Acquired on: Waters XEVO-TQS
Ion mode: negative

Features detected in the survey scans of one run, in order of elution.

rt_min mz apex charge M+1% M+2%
11.66 141.282 6.0e5 - - -
11.66 133.088 5.3e5 - - -
11.66 272.901 5.2e5 - - -
11.70 116.955 2.7e6 - - -
11.70 116.827 2.4e6 - - -
11.70 116.891 1.9e6 - - -
11.70 140.834 1.6e6 - - -
11.70 197.106 1.2e6 - - -
11.70 61.960 7.6e5 - - -
11.70 136.929 7.2e5 - - -
11.70 62.216 6.3e5 - - -
11.70 220.984 6.1e5 - - -
11.70 97.044 3.0e5 - - -
11.74 167.146 1.6e6 - - -
11.74 173.868 1.2e6 - - -
11.74 209.013 8.4e5 - - -
11.79 232.956 2.8e6 - - -
11.79 117.019 2.6e6 - - -
11.79 167.018 1.3e6 - - -
11.79 166.506 9.6e5 - - -
11.83 233.084 2.0e6 - - -
11.83 194.802 1.7e6 - - -
11.83 208.885 7.2e5 - - -
11.83 176.813 5.1e5 - - -
11.88 172.523 2.2e6 - - -
11.88 94.803 2.1e6 - - -
11.88 166.698 1.2e6 - - -
11.88 201.267 8.0e5 - - -
11.88 118.747 7.1e5 - - -
11.88 156.519 6.7e5 - - -
11.92 94.995 1.8e6 - - -
11.92 232.763 1.4e6 - - -
11.92 157.095 1.3e6 - - -
11.92 95.316 1.1e6 - - -
11.92 167.978 9.7e5 - - -
11.92 175.020 6.9e5 - - -
11.96 217.208 2.1e6 - - -
11.96 154.534 1.5e6 - - -
11.96 216.759 1.3e6 - - -
11.96 255.169 1.0e6 - - -
11.96 174.764 8.8e5 - - -
11.96 292.874 7.5e5 - - -
12.01 166.634 1.7e6 - - -
12.01 248.831 7.5e5 - - -
12.01 293.130 7.1e5 - - -
12.01 167.338 7.1e5 - - -
12.01 141.346 6.3e5 - - -
12.01 200.691 4.8e5 - - -
12.05 94.547 2.2e6 - - -
12.05 168.874 1.5e6 - - -
12.05 194.545 1.4e6 - - -
12.05 175.084 1.1e6 - - -
12.05 293.514 6.9e5 - - -
12.05 232.443 5.9e5 - - -
12.05 174.636 5.6e5 - - -
12.05 214.967 3.3e5 - - -
12.09 155.046 1.3e6 - - -
12.09 173.356 1.1e6 - - -
12.09 167.274 8.2e5 - - -
12.09 190.832 6.0e5 - - -
12.14 173.164 2.7e6 - - -
12.14 154.918 1.1e6 - - -
12.14 194.994 1.0e6 - - -
12.14 220.728 8.8e5 - - -
12.14 337.043 8.7e5 - - -
12.14 194.417 8.3e5 - - -
12.14 216.503 8.1e5 - - -
12.14 336.851 7.0e5 - - -
12.14 65.930 5.9e5 - - -
12.14 208.693 4.9e5 - - -
12.18 114.970 1.7e6 - - -
12.18 140.706 1.0e6 - - -
12.18 195.058 9.1e5 - - -
12.18 191.025 6.4e5 - - -
12.18 62.024 5.3e5 - - -
12.23 117.275 2.2e6 - - -
12.23 216.951 2.1e6 - - -
12.23 154.598 1.8e6 - - -
12.23 95.188 1.8e6 - - -
12.23 174.956 1.3e6 - - -
12.23 174.892 1.1e6 - - -
12.23 174.700 1.1e6 - - -
12.23 118.811 9.1e5 - - -
12.23 155.302 8.4e5 - - -
12.23 200.947 7.9e5 - - -
12.23 169.066 5.7e5 - - -
12.23 240.061 3.4e5 - - -
12.27 172.907 3.4e6 - - -
12.27 166.698 2.3e6 - - -
12.27 167.146 1.3e6 - - -
12.27 194.802 8.0e5 - - -
12.27 157.159 7.1e5 - - -
12.27 221.049 5.4e5 - - -
12.31 173.036 3.9e6 - - -
12.31 172.715 3.0e6 - - -
12.31 172.651 2.4e6 - - -
12.31 172.779 2.1e6 - - -
12.31 154.854 1.9e6 - - -
12.31 155.110 1.5e6 - - -
12.31 175.212 1.0e6 - - -
